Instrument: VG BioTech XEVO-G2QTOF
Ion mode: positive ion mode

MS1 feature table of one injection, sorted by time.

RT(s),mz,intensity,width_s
4,107.952,1.6e2,2
5,118.946,1.7e2,2
5,117.939,1.6e2,2
6,145.928,1.2e2,2
6,171.992,2.0e2,3
6,163.947,1.6e2,1
7,131.969,1.3e2,2
7,139.963,2.3e2,9
7,96.960,1.5e2,1
7,159.970,3.7e2,2
7,118.942,3.4e2,6
8,199.986,1.5e2,2
8,111.023,1.3e2,2
8,136.949,1.1e2,2
8,89.937,1.0e2,2
8,143.957,3.0e2,6
8,97.966,1.6e2,2
8,223.059,1.1e2,2
9,186.980,1.8e2,4
9,159.966,3.4e2,3
9,142.963,1.4e2,3
10,145.933,1.1e2,5
12,107.948,1.9e2,5
12,117.936,1.7e2,5
12,142.960,2.6e2,6
12,182.962,1.3e2,5
13,159.960,1.7e2,3
13,96.959,1.6e2,4
13,140.996,1.0e2,2
13,153.128,1.0e2,5
13,163.938,1.9e2,3
13,145.930,1.7e2,2
13,169.974,1.1e2,3
13,146.937,1.0e2,2
13,149.932,1.2e2,3
14,142.957,1.7e2,2
14,163.941,3.2e2,2
14,241.885,1.4e2,2
14,169.980,1.3e2,2
14,184.986,2.2e2,5
15,143.959,2.2e2,6
16,161.969,1.4e2,3
16,187.960,2.0e2,1
17,117.933,2.6e2,2
17,140.993,1.4e2,3
17,118.943,1.8e2,11
17,128.966,1.4e2,2
17,171.994,2.2e2,2
18,142.122,1.4e2,6
18,143.953,1.1e2,6
18,163.938,1.9e2,7
18,107.951,1.7e2,3
19,159.967,3.4e2,9
19,117.933,1.9e2,3
19,139.964,2.1e2,6
21,118.940,2.0e2,3
21,97.967,1.5e2,5
21,182.959,1.3e2,3
22,89.941,1.3e2,2
22,107.950,1.4e2,3
22,147.927,1.2e2,4
22,145.923,1.0e2,4
22,128.971,1.2e2,7
23,186.983,1.5e2,2
24,113.959,2.2e2,3
24,118.937,1.7e2,2
24,187.959,1.2e2,3
25,169.974,1.1e2,4
25,145.928,2.0e2,3
26,156.965,2.6e2,3
26,140.994,1.1e2,3
26,113.965,2.0e2,6
26,107.950,1.8e2,2
26,149.930,1.4e2,1
26,171.993,2.9e2,1
27,184.991,1.5e2,3
27,236.936,1.0e2,3
28,186.980,1.4e2,5
28,142.964,1.3e2,3
28,145.933,2.1e2,3
28,96.964,1.1e2,3
30,159.969,2.8e2,3
30,117.934,2.3e2,3
30,145.956,1.2e2,5
31,139.966,1.7e2,3
31,147.931,1.4e2,5
31,161.968,1.2e2,5
31,156.969,1.4e2,2
31,146.935,1.3e2,4
32,146.959,1.1e2,1
32,258.887,1.0e2,3
32,159.963,2.4e2,5
32,142.957,1.4e2,7
32,97.966,1.2e2,4
32,163.940,2.8e2,16
33,117.935,2.5e2,3
33,113.963,2.7e2,8
33,137.962,1.2e2,2
34,118.938,1.3e2,3
34,223.064,1.3e2,5
34,142.961,1.8e2,4
34,184.982,1.7e2,3
34,158.002,1.4e2,7
34,107.953,1.3e2,2
36,171.993,1.9e2,7
37,118.943,2.4e2,11
37,159.960,1.5e2,3
37,140.997,1.4e2,2
37,142.958,1.2e2,6
38,139.963,1.4e2,8
39,184.986,2.4e2,7
40,187.959,1.4e2,4
40,107.950,1.7e2,4
40,182.991,1.3e2,4
41,117.937,1.4e2,4
41,156.966,2.2e2,7
41,143.962,1.8e2,6
41,97.970,1.4e2,5
41,146.935,1.2e2,4
42,147.932,1.1e2,6
44,100.025,2.0e2,3
48,146.165,3.2e2,6
53,181.072,2.7e2,5
56,173.018,3.4e2,6
56,517.011,3.2e2,10
56,163.057,2.1e2,8
56,491.177,1.6e2,7
57,204.085,4.0e2,8
57,109.027,3.9e2,8
57,186.115,3.5e2,5
57,70.066,2.1e2,5
57,134.028,1.8e2,5
57,432.165,1.5e2,5
57,131.037,1.4e2,8
58,576.091,4.0e2,5
58,124.039,3.1e2,4
58,306.005,2.4e2,5
58,113.023,2.0e2,9
58,101.059,1.8e2,5
58,117.054,1.8e2,3
58,186.079,1.4e2,8
58,531.063,1.2e2,6
58,378.020,1.1e2,4
59,133.050,2.2e2,8
59,84.079,1.1e2,3
60,233.061,2.0e2,5
60,463.066,1.3e2,8
60,219.968,1.1e2,6
60,605.012,1.1e2,10
61,495.019,3.0e2,5
61,286.916,2.3e2,5
61,396.030,1.8e2,5
61,275.998,1.7e2,5
63,171.027,2.4e2,7
63,113.033,1.4e2,6
63,177.954,1.1e2,5
64,172.060,3.1e2,9
64,175.024,2.7e2,6
64,285.916,2.6e2,4
64,128.953,1.9e2,6
64,215.974,1.6e2,5
64,89.023,3.2e2,11
64,495.009,1.4e2,1
65,259.964,2.0e2,3
65,101.023,3.8e2,5
65,128.109,1.7e2,2
65,150.074,1.6e2,6
65,102.088,1.1e2,3
65,203.954,1.0e2,6
66,393.982,3.3e2,4
66,150.079,1.7e2,9
66,259.961,2.0e2,2
66,71.014,1.6e2,6
66,72.078,1.4e2,3
67,230.992,3.8e2,3
67,278.973,2.9e2,2
67,275.976,2.1e2,3
67,334.969,1.9e2,8
67,245.117,1.8e2,2
67,379.970,1.5e2,3
67,177.957,1.2e2,4
67,254.965,1.0e2,4
67,333.963,3.1e2,3
67,291.019,2.1e2,3
67,177.952,1.2e2,3
67,264.021,1.2e2,3
68,229.974,2.9e2,5
68,159.943,2.3e2,1
68,113.964,1.8e2,12
68,135.030,1.5e2,3
68,305.027,1.4e2,3
68,206.958,2.0e2,2
68,161.048,1.6e2,6
68,286.916,3.6e2,3
68,171.032,1.7e2,6
68,233.946,1.6e2,3
68,234.949,1.2e2,8
69,310.091,3.7e2,2
69,251.068,2.2e2,2
69,128.036,1.6e2,3
69,363.970,1.6e2,5
69,361.957,1.4e2,4
69,394.986,1.3e2,3
69,405.989,1.2e2,1
69,160.097,3.4e2,7
69,158.016,1.2e2,5
70,229.952,2.2e2,2
70,277.926,1.9e2,4
70,286.921,1.8e2,4
70,131.034,2.8e2,6
70,356.157,2.0e2,2
70,206.955,1.1e2,4
70,381.090,1.0e2,4
70,157.023,1.3e2,4
72,128.071,2.6e2,5
72,128.949,2.4e2,11
72,217.948,1.2e2,4
72,344.087,1.1e2,2
72,130.966,3.9e2,4
72,148.056,2.0e2,9
72,101.026,1.3e2,6
72,356.148,1.2e2,5
72,379.973,1.2e2,3
72,162.075,1.1e2,4
73,115.036,1.6e2,3
73,187.937,1.0e2,12
73,335.973,4.1e2,4
73,124.039,4.1e2,4
73,256.080,3.3e2,6
73,263.023,3.0e2,5
73,128.953,2.5e2,12
73,202.946,2.4e2,3
74,130.085,3.8e2,6
74,335.979,2.9e2,8
74,158.958,2.8e2,3
74,202.956,2.0e2,3
74,344.923,1.5e2,5
74,146.116,1.2e2,4
74,231.991,1.1e2,11
74,193.069,1.1e2,3
75,186.111,3.8e2,8
76,439.967,2.1e2,9
76,187.985,2.0e2,8
76,115.040,1.8e2,9
76,215.143,1.3e2,6
77,231.995,1.7e2,10
77,307.081,1.4e2,14
77,303.985,1.4e2,7
78,148.032,2.6e2,14
78,232.991,2.4e2,7
78,436.990,1.7e2,6
78,409.036,1.1e2,9
80,176.029,1.6e2,7
80,128.110,1.4e2,7
80,311.087,1.2e2,7
80,143.124,1.1e2,7
81,242.981,1.9e2,10
81,202.952,1.7e2,6
81,408.025,1.5e2,10
81,874.945,1.2e2,9
82,407.049,2.0e2,8
82,68.994,1.7e2,9
83,201.951,3.4e2,9
83,233.062,3.4e2,12
83,423.015,1.5e2,5
83,98.981,1.4e2,14
83,176.095,1.2e2,9
84,160.096,3.4e2,12
84,391.992,2.3e2,12
84,409.023,1.9e2,9
84,190.107,1.2e2,11
85,277.030,3.2e2,9
87,201.960,3.2e2,8
87,409.016,2.3e2,19
87,292.954,1.0e2,14
87,172.011,1.0e2,13
88,158.015,2.6e2,8
88,682.915,2.2e2,13
88,137.060,2.2e2,8
88,287.981,2.2e2,19
88,166.087,2.0e2,15
88,187.934,1.1e2,9
88,174.072,1.0e2,9
89,198.147,2.7e2,7
89,210.060,2.3e2,15
89,112.006,1.9e2,8
89,423.002,1.7e2,4
89,204.020,1.6e2,7
89,231.987,1.5e2,5
89,206.010,1.2e2,5
89,154.083,1.1e2,12
90,436.978,2.2e2,8
90,144.101,2.1e2,7
90,395.980,1.8e2,4
90,347.978,1.7e2,6
90,162.076,1.4e2,16
90,87.008,1.1e2,23
91,232.986,2.2e2,12
91,308.016,1.7e2,6
91,204.025,1.3e2,8
91,289.983,1.2e2,8
91,134.046,1.1e2,20
92,332.568,2.8e2,8
92,277.035,2.7e2,7
92,68.998,2.5e2,8
92,131.024,1.3e2,6
93,142.087,1.3e2,14
96,263.957,3.6e2,9
96,332.560,2.8e2,10
96,245.115,1.7e2,5
96,120.068,1.1e2,4
96,200.126,1.1e2,5
96,524.059,1.5e2,5
96,143.952,1.3e2,5
96,170.082,1.1e2,6
96,160.105,3.1e2,5
96,136.078,1.3e2,3
97,130.966,4.1e2,4
97,123.054,2.0e2,7
97,188.090,1.6e2,5
97,189.037,1.6e2,4
97,201.956,3.6e2,11
97,184.987,1.9e2,2
97,664.106,1.4e2,1
97,287.980,1.2e2,2
97,228.970,1.2e2,2
97,157.099,1.0e2,7
97,148.061,2.6e2,5
97,174.082,1.3e2,3
98,428.035,1.3e2,7
98,437.979,3.2e2,2
98,438.973,1.8e2,2
99,143.957,2.1e2,2
99,335.944,2.9e2,3
99,230.993,2.7e2,4
99,114.055,2.4e2,4
99,437.966,2.7e2,3
99,291.947,3.3e2,2
99,172.057,1.6e2,5
99,98.984,1.3e2,7
100,317.030,1.1e2,2
100,186.954,1.7e2,3
100,165.061,1.9e2,2
100,128.950,3.5e2,6
100,140.003,1.0e2,3
101,143.960,1.6e2,4
101,183.084,1.5e2,2
101,174.076,1.5e2,7
101,135.946,1.3e2,3
101,175.018,1.2e2,2
101,190.071,3.2e2,1
101,186.957,1.5e2,3
101,153.126,1.4e2,1
101,215.014,1.2e2,1
101,277.031,1.6e2,3
101,172.095,1.2e2,3
101,289.982,1.1e2,5
102,166.083,1.2e2,1
102,153.039,1.0e2,2
102,118.943,1.0e2,2
102,437.976,1.5e2,3
102,230.990,3.0e2,3
102,291.948,2.2e2,2
102,172.059,2.1e2,4
102,184.983,1.1e2,6
102,111.010,2.0e2,1
102,438.976,1.2e2,2
102,130.019,1.2e2,3
102,287.983,1.1e2,4
102,190.068,2.1e2,5
103,202.952,3.3e2,5
103,123.054,2.1e2,3
103,175.023,1.9e2,5
103,201.953,2.0e2,7
103,344.089,1.2e2,4
103,291.953,2.1e2,2
103,182.983,1.4e2,4
105,127.039,1.2e2,6
105,151.036,1.1e2,4
105,186.957,1.0e2,3
105,193.033,1.0e2,3
105,277.069,2.6e2,2
105,241.158,2.5e2,5
105,277.032,2.9e2,4
105,157.095,1.3e2,3
105,242.982,1.3e2,4
106,123.045,3.2e2,5
106,147.043,2.5e2,4
106,247.134,1.2e2,4
106,73.030,1.1e2,6
106,199.152,2.2e2,3
106,213.979,2.2e2,4
107,242.139,2.9e2,2
107,319.979,2.9e2,6
107,308.082,2.4e2,5
107,307.577,1.3e2,3
107,258.976,1.2e2,2
107,173.124,1.1e2,3
108,245.983,1.4e2,3
108,613.171,1.2e2,2
